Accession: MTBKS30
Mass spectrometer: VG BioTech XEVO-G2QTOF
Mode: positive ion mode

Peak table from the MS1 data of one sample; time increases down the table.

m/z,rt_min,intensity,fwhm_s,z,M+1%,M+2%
139.966,0.08,2.2e2,1,-,-,-
142.963,0.10,2.5e2,3,-,-,-
182.961,0.10,1.9e2,5,-,-,-
153.127,0.10,1.4e2,1,-,-,-
184.962,0.10,1.1e2,1,-,-,-
147.932,0.11,1.1e2,4,-,-,-
136.951,0.12,1.5e2,2,-,-,-
241.886,0.12,1.1e2,3,-,-,-
156.962,0.13,1.3e2,2,-,-,-
187.964,0.14,1.6e2,2,-,-,-
145.931,0.14,1.3e2,6,-,-,-
161.968,0.15,2.1e2,2,-,-,-
107.952,0.15,1.6e2,2,-,-,-
161.973,0.15,1.5e2,6,-,-,-
149.931,0.15,1.0e2,2,-,-,-
258.884,0.16,1.9e2,3,-,-,-
241.883,0.16,1.2e2,4,-,-,-
169.975,0.17,1.4e2,4,-,-,-
97.968,0.20,2.2e2,3,-,-,-
182.958,0.20,1.3e2,3,-,-,-
188.957,0.20,1.8e2,3,-,-,-
96.962,0.22,1.7e2,6,-,-,-
158.004,0.22,1.3e2,5,-,-,-
143.960,0.22,2.6e2,1,-,-,-
146.938,0.22,1.4e2,2,-,-,-
142.966,0.22,1.2e2,2,-,-,-
258.889,0.23,1.6e2,3,-,-,-
169.978,0.24,1.7e2,6,-,-,-
182.958,0.24,1.2e2,2,-,-,-
184.987,0.24,2.4e2,4,-,-,-
118.948,0.26,1.1e2,2,-,-,-
153.127,0.26,1.1e2,3,-,-,-
161.974,0.27,1.1e2,2,-,-,-
136.953,0.27,1.1e2,4,-,-,-
145.928,0.29,2.0e2,6,-,-,-
145.932,0.29,1.5e2,3,-,-,-
156.967,0.30,1.8e2,5,-,-,-
107.950,0.31,1.7e2,3,-,-,-
171.999,0.31,1.2e2,4,-,-,-
163.939,0.32,3.3e2,8,-,-,-
145.956,0.32,1.4e2,8,-,-,-
149.930,0.32,1.2e2,6,-,-,-
142.955,0.35,1.4e2,3,-,-,-
183.992,0.35,1.0e2,5,-,-,-
169.976,0.35,1.7e2,5,-,-,-
184.984,0.36,3.0e2,11,-,-,-
139.986,0.36,1.1e2,5,-,-,-
154.969,0.36,1.3e2,3,-,-,-
128.970,0.36,1.1e2,4,-,-,-
140.994,0.37,1.4e2,8,-,-,-
110.017,0.37,1.1e2,2,-,-,-
182.964,0.37,1.8e2,2,-,-,-
147.930,0.37,1.2e2,4,-,-,-
118.942,0.38,3.6e2,3,-,-,-
117.935,0.38,2.6e2,5,-,-,-
145.952,0.39,1.4e2,5,-,-,-
303.882,0.39,1.2e2,5,-,-,-
113.961,0.39,3.5e2,3,-,-,-
142.964,0.39,2.7e2,2,-,-,-
142.960,0.40,2.7e2,7,-,-,-
187.956,0.40,1.2e2,3,-,-,-
154.990,0.40,1.2e2,1,-,-,-
163.941,0.40,3.0e2,3,-,-,-
107.950,0.40,2.2e2,2,-,-,-
143.959,0.41,3.5e2,7,-,-,-
139.963,0.41,2.6e2,5,-,-,-
154.966,0.41,1.0e2,5,-,-,-
130.006,0.41,1.0e2,2,-,-,-
182.960,0.43,1.0e2,3,-,-,-
159.966,0.43,3.2e2,5,-,-,-
154.993,0.43,1.0e2,2,-,-,-
161.966,0.44,1.7e2,4,-,-,-
171.992,0.45,2.7e2,7,-,-,-
117.933,0.45,2.2e2,2,-,-,-
97.970,0.47,1.4e2,7,-,-,-
117.937,0.47,1.3e2,3,-,-,-
154.970,0.47,1.1e2,4,-,-,-
147.930,0.47,1.1e2,6,-,-,-
186.978,0.48,1.3e2,5,-,-,-
158.002,0.50,1.4e2,3,-,-,-
159.968,0.51,3.1e2,7,-,-,-
96.960,0.51,1.9e2,3,-,-,-
128.972,0.51,1.6e2,3,-,-,-
118.938,0.51,2.0e2,4,-,-,-
145.955,0.51,1.2e2,4,-,-,-
169.979,0.52,1.7e2,4,-,-,-
184.988,0.53,2.0e2,5,-,-,-
113.961,0.54,3.0e2,2,1,11,-
183.987,0.54,1.4e2,2,-,-,-
199.985,0.55,1.3e2,4,-,-,-
156.963,0.55,2.3e2,2,-,-,-
184.960,0.55,1.9e2,3,-,-,-
145.928,0.56,2.2e2,3,-,-,-
187.958,0.57,1.7e2,2,-,-,-
96.961,0.58,2.0e2,6,-,-,-
258.884,0.58,1.0e2,2,-,-,-
97.967,0.59,2.1e2,3,-,-,-
186.982,0.59,1.6e2,2,-,-,-
164.947,0.59,1.1e2,2,-,-,-
199.989,0.60,1.6e2,2,-,-,-
117.933,0.61,2.3e2,6,-,-,-
169.975,0.61,1.4e2,2,-,-,-
156.965,0.61,2.3e2,8,-,-,-
154.968,0.62,2.0e2,3,-,-,-
142.956,0.62,1.6e2,2,-,-,-
147.930,0.62,1.2e2,2,-,-,-
154.990,0.62,1.1e2,5,-,-,-
107.950,0.62,1.8e2,4,-,-,-
171.995,0.63,1.7e2,6,-,-,-
145.954,0.63,1.6e2,4,1,19,-
97.969,0.66,1.5e2,5,-,-,-
184.985,0.66,3.3e2,10,-,-,-
139.962,0.67,1.9e2,5,-,-,-
113.961,0.68,1.7e2,6,-,-,-
159.967,0.69,3.6e2,6,-,-,-
223.063,0.69,1.9e2,3,-,-,-
244.950,0.71,2.1e2,4,-,-,-
66.019,0.72,2.4e2,6,-,-,-
272.944,0.73,3.2e2,3,-,-,-
82.538,0.73,2.7e2,6,-,-,-
242.996,0.73,2.2e2,5,-,-,-
195.993,0.75,1.3e2,6,-,-,-
486.024,0.93,2.0e2,6,-,-,-
335.070,0.94,3.3e2,8,-,-,-
99.043,0.94,3.3e2,7,-,-,-
95.048,0.94,3.1e2,5,-,-,-
204.121,0.94,1.5e2,8,-,-,-
204.088,0.96,3.7e2,4,-,-,-
335.076,0.96,3.2e2,9,-,-,-
143.033,0.96,3.0e2,9,-,-,-
171.027,0.96,2.5e2,9,-,-,-
482.112,0.96,2.4e2,3,-,-,-
69.036,0.96,2.4e2,5,-,-,-
351.069,0.96,2.3e2,6,-,-,-
101.023,0.96,2.3e2,8,-,-,-
233.978,0.96,2.2e2,4,-,-,-
136.073,0.96,1.8e2,8,-,-,-
166.086,0.96,1.8e2,8,-,-,-
84.080,0.96,1.4e2,4,-,-,-
305.028,0.96,1.3e2,6,-,-,-
233.063,0.98,3.6e2,10,-,-,-
531.069,0.98,3.2e2,5,-,-,-
133.050,0.98,1.3e2,8,-,-,-
158.117,0.98,1.3e2,6,-,-,-
256.128,0.99,2.9e2,4,-,-,-
368.002,1.01,3.2e2,4,-,-,-
495.027,1.01,2.0e2,6,-,-,-
279.031,1.01,1.4e2,10,-,-,-
172.985,1.01,1.3e2,9,-,-,-
605.019,1.01,1.1e2,6,-,-,-
219.970,1.02,1.4e2,8,-,-,-
172.057,1.02,1.2e2,5,-,-,-
157.023,1.06,3.2e2,8,-,-,-
161.043,1.06,1.7e2,8,-,-,-
265.013,1.07,1.8e2,4,-,-,-
259.962,1.07,1.8e2,10,-,-,-
363.974,1.07,1.4e2,8,-,-,-
275.977,1.07,2.1e2,6,-,-,-
405.008,1.07,2.0e2,2,-,-,-
141.959,1.08,3.6e2,8,-,-,-
229.977,1.08,3.5e2,7,-,-,-
160.059,1.08,1.7e2,5,-,-,-
286.920,1.09,3.0e2,7,-,-,-
333.969,1.09,2.9e2,3,-,-,-
203.956,1.09,1.5e2,4,-,-,-
230.957,1.09,1.4e2,4,-,-,-
359.910,1.09,1.1e2,5,-,-,-
310.084,1.10,3.2e2,3,-,-,-
177.959,1.10,2.6e2,2,-,-,-
113.963,1.10,2.3e2,6,-,-,-
334.963,1.10,1.5e2,9,-,-,-
247.037,1.10,1.5e2,12,-,-,-
278.939,1.10,1.4e2,3,-,-,-
143.035,1.11,2.3e2,12,-,-,-
265.018,1.11,2.2e2,7,-,-,-
115.035,1.11,1.9e2,5,-,-,-
190.107,1.11,1.8e2,10,-,-,-
264.024,1.11,1.4e2,5,-,-,-
89.023,1.12,3.6e2,11,-,-,-
101.023,1.12,1.7e2,3,-,-,-
173.100,1.12,1.3e2,10,-,-,-
391.966,1.13,1.3e2,7,-,-,-
291.008,1.13,1.2e2,8,-,-,-
362.968,1.13,1.1e2,10,-,-,-
434.893,1.13,1.1e2,8,-,-,-
344.930,1.14,1.3e2,7,-,-,-
159.941,1.14,1.2e2,9,-,-,-
202.947,1.15,2.5e2,14,-,-,-
131.034,1.15,2.2e2,20,-,-,-
246.955,1.15,1.9e2,4,-,-,-
95.011,1.15,1.7e2,6,-,-,-
452.994,1.19,2.1e2,6,-,-,-
212.009,1.20,3.3e2,8,-,-,-
436.982,1.20,2.4e2,7,-,-,-
172.012,1.20,2.1e2,7,2,22,-
356.154,1.20,2.0e2,5,-,-,-
303.991,1.20,1.0e2,16,-,-,-
124.038,1.22,3.1e2,6,-,-,-
439.990,1.22,2.6e2,5,-,-,-
136.062,1.22,1.2e2,10,-,-,-
128.069,1.23,3.3e2,9,-,-,-
68.997,1.23,2.9e2,5,-,-,-
435.974,1.23,2.5e2,8,-,-,-
682.914,1.23,2.3e2,5,-,-,-
232.986,1.23,2.1e2,10,-,-,-
264.964,1.23,1.8e2,13,-,-,-
232.990,1.25,2.0e2,12,-,-,-
395.991,1.25,1.8e2,6,-,-,-
68.994,1.25,1.3e2,14,-,-,-
155.976,1.25,1.1e2,6,-,-,-
131.018,1.25,1.1e2,10,-,-,-
187.986,1.26,1.8e2,8,-,-,-
148.030,1.26,1.2e2,7,-,-,-
160.093,1.27,1.1e2,9,-,-,-
166.085,1.29,2.6e2,6,-,-,-
242.981,1.29,2.3e2,11,-,-,-
189.038,1.32,2.3e2,18,-,-,-
348.071,1.32,1.6e2,7,-,-,-
223.947,1.32,1.1e2,10,-,-,-
307.088,1.32,1.0e2,14,-,-,-
104.052,1.34,1.2e2,5,-,-,-
223.063,1.34,1.2e2,4,-,-,-
394.993,1.35,3.7e2,15,-,-,-
231.097,1.35,2.2e2,7,-,-,-
435.968,1.35,1.6e2,11,-,-,-
340.082,1.37,1.9e2,4,-,-,-
245.058,1.37,1.7e2,11,-,-,-
336.942,1.38,1.4e2,13,-,-,-
251.068,1.40,2.1e2,9,-,-,-
277.038,1.41,3.0e2,17,-,-,-
682.922,1.41,2.5e2,10,1,44,-
465.213,1.41,2.0e2,8,-,-,-
187.981,1.41,1.5e2,11,-,-,-
68.996,1.45,3.0e2,12,-,-,-
435.980,1.45,2.9e2,6,-,-,-
287.980,1.45,2.8e2,8,-,-,-
198.149,1.45,2.5e2,6,-,-,-
87.007,1.45,1.4e2,9,-,-,-
137.061,1.45,1.3e2,9,-,-,-
874.934,1.47,2.9e2,4,-,-,-
347.977,1.47,2.5e2,7,-,-,-
436.982,1.47,2.2e2,5,-,-,-
442.975,1.48,2.4e2,7,-,-,-
210.062,1.48,1.7e2,8,-,-,-
162.025,1.48,1.5e2,4,-,-,-
144.101,1.48,1.4e2,15,-,-,-
492.910,1.48,1.3e2,8,-,-,-
166.090,1.48,1.0e2,13,-,-,-
409.020,1.50,3.5e2,12,-,-,-
158.019,1.50,3.0e2,10,-,-,-
112.014,1.50,1.7e2,10,-,-,-
134.046,1.50,1.6e2,15,-,-,-
308.015,1.50,1.4e2,6,-,-,-
408.026,1.50,1.3e2,7,-,-,-
179.052,1.51,2.0e2,7,-,-,-
190.075,1.53,1.9e2,5,-,-,-
204.019,1.53,1.5e2,6,-,-,-
183.085,1.53,1.1e2,4,-,-,-
165.054,1.54,3.5e2,7,-,-,-
287.976,1.54,1.7e2,5,-,-,-
143.952,1.58,1.1e2,15,-,-,-
289.981,1.58,1.4e2,11,-,-,-
102.054,1.58,1.3e2,7,-,-,-
158.958,1.59,3.4e2,7,-,-,-
438.973,1.59,2.8e2,2,-,-,-
335.979,1.60,1.3e2,4,-,-,-
198.146,1.60,1.2e2,2,-,-,-
256.134,1.61,1.4e2,2,-,-,-
184.987,1.61,1.1e2,2,-,-,-
215.022,1.61,1.7e2,2,-,-,-
131.054,1.61,1.6e2,4,-,-,-
123.053,1.61,1.4e2,2,-,-,-
186.957,1.61,1.4e2,3,-,-,-
287.981,1.62,2.3e2,4,-,-,-
113.965,1.62,1.5e2,2,-,-,-
118.943,1.62,1.1e2,3,-,-,-
230.992,1.62,3.5e2,3,-,-,-
130.965,1.62,3.3e2,4,-,-,-
242.979,1.62,1.5e2,2,-,-,-
336.944,1.63,1.2e2,2,-,-,-
187.938,1.64,1.1e2,3,-,-,-
184.984,1.64,1.9e2,2,-,-,-
228.971,1.64,1.2e2,1,-,-,-
144.066,1.65,1.5e2,2,-,-,-
123.056,1.65,1.2e2,1,-,-,-
335.937,1.66,2.8e2,1,-,-,-
136.071,1.66,1.5e2,2,-,-,-
114.052,1.66,1.4e2,2,-,-,-
174.079,1.66,1.4e2,2,-,-,-
230.988,1.66,3.6e2,2,-,-,-
165.056,1.66,2.7e2,2,-,-,-
172.103,1.66,1.3e2,1,-,-,-
113.962,1.67,1.8e2,13,-,-,-
135.945,1.67,1.5e2,2,-,-,-
277.034,1.67,2.3e2,1,-,-,-
121.067,1.67,1.3e2,2,-,-,-
393.979,1.68,3.7e2,2,-,-,-
143.957,1.68,1.6e2,3,-,-,-
335.943,1.68,2.9e2,2,-,-,-
182.982,1.68,1.3e2,2,-,-,-
281.046,1.68,1.1e2,1,-,-,-
437.968,1.69,1.8e2,2,-,-,-
184.984,1.69,1.8e2,10,-,-,-
263.957,1.69,1.7e2,4,-,-,-
228.026,1.69,1.1e2,2,-,-,-
135.942,1.70,1.2e2,4,-,-,-
186.953,1.70,2.6e2,4,-,-,-
84.045,1.70,1.9e2,4,-,-,-
189.039,1.70,1.0e2,4,-,-,-
144.063,1.71,1.1e2,5,-,-,-
111.017,1.73,2.1e2,3,-,-,-
228.022,1.73,1.9e2,3,-,-,-
202.947,1.74,2.4e2,3,-,-,-
230.992,1.74,2.1e2,4,-,-,-
114.055,1.74,1.8e2,1,-,-,-
189.957,1.74,1.5e2,3,-,-,-
131.052,1.74,1.1e2,6,-,-,-
251.138,1.74,2.8e2,11,-,-,-
289.975,1.74,2.3e2,1,-,-,-
182.982,1.74,1.9e2,1,-,-,-
113.965,1.75,1.5e2,5,-,-,-
307.089,1.75,1.2e2,3,-,-,-
123.049,1.75,1.1e2,3,-,-,-
332.131,1.75,1.9e2,4,-,-,-
277.030,1.75,1.5e2,2,-,-,-
171.992,1.75,1.4e2,13,-,-,-
171.027,1.75,1.2e2,1,-,-,-
123.041,1.75,1.1e2,5,-,-,-
277.068,1.75,2.6e2,6,-,-,-
183.080,1.75,1.8e2,4,-,-,-
200.163,1.75,1.4e2,4,-,-,-
111.020,1.75,1.1e2,2,-,-,-
175.085,1.76,3.4e2,2,-,-,-
130.964,1.76,3.2e2,5,-,-,-
215.979,1.76,1.2e2,2,-,-,-
172.066,1.76,1.2e2,2,-,-,-
147.024,1.76,2.2e2,3,-,-,-
159.968,1.76,1.4e2,2,-,-,-
217.948,1.76,1.3e2,5,-,-,-
166.068,1.77,3.4e2,2,-,-,-
147.045,1.77,2.2e2,2,-,-,-
128.948,1.77,2.2e2,7,-,-,-
119.045,1.77,1.3e2,4,-,-,-
175.090,1.78,2.8e2,2,-,-,-
123.045,1.78,1.9e2,4,-,-,-
241.160,1.78,1.8e2,4,-,-,-
73.029,1.78,1.1e2,3,-,-,-
157.014,1.78,3.2e2,3,-,-,-
166.072,1.78,3.1e2,4,-,-,-
119.052,1.78,1.6e2,3,-,-,-
154.987,1.79,1.6e2,3,-,-,-
170.064,1.79,1.2e2,2,-,-,-
230.982,1.80,1.8e2,4,-,-,-
163.039,1.80,1.6e2,4,-,-,-
87.100,1.80,1.5e2,6,-,-,-
186.958,1.80,1.4e2,9,-,-,-
223.065,1.80,1.3e2,4,-,-,-
103.039,1.80,1.1e2,2,-,-,-
263.954,1.81,1.7e2,3,-,-,-
170.043,1.81,1.6e2,5,-,-,-
175.020,1.81,1.1e2,7,-,-,-
142.122,1.82,2.3e2,11,-,-,-
291.954,1.82,1.9e2,4,-,-,-
221.095,1.82,1.7e2,1,-,-,-
241.155,1.82,2.4e2,3,-,-,-
103.037,1.82,1.2e2,5,-,-,-
476.119,1.82,1.1e2,3,-,-,-
169.978,1.83,1.5e2,4,-,-,-
335.940,1.83,1.3e2,6,-,-,-
151.034,1.83,1.0e2,5,-,-,-
170.048,1.84,1.1e2,3,-,-,-
136.062,1.85,3.1e2,5,-,-,-
186.953,1.85,2.7e2,5,-,-,-
184.993,1.85,1.2e2,4,-,-,-
259.079,1.85,1.1e2,4,-,-,-
96.960,1.85,1.1e2,8,-,-,-
147.029,1.85,1.6e2,3,-,-,-
186.961,1.85,1.2e2,7,-,-,-
184.978,1.88,1.6e2,3,-,-,-
182.990,1.88,1.3e2,3,-,-,-
111.006,1.89,1.6e2,5,-,-,-
405.099,1.89,1.2e2,3,-,-,-
140.106,1.89,1.8e2,3,-,-,-
111.020,1.90,2.2e2,2,-,-,-
237.087,1.90,1.1e2,7,-,-,-
268.099,1.90,3.2e2,2,-,-,-
137.046,1.90,1.9e2,2,-,-,-
259.071,1.90,1.5e2,2,-,-,-
241.156,1.90,1.4e2,4,-,-,-
269.149,1.91,3.4e2,2,-,-,-
284.091,1.91,1.8e2,1,-,-,-
127.036,1.91,1.1e2,2,-,-,-
139.002,1.91,3.2e2,8,-,-,-
202.177,1.91,2.8e2,5,-,-,-
184.981,1.91,1.8e2,4,-,-,-
186.076,1.91,1.5e2,1,-,-,-
127.041,1.91,1.1e2,4,-,-,-
186.957,1.92,2.4e2,3,-,-,-
143.956,1.92,1.2e2,1,-,-,-
258.141,1.92,1.2e2,2,-,-,-
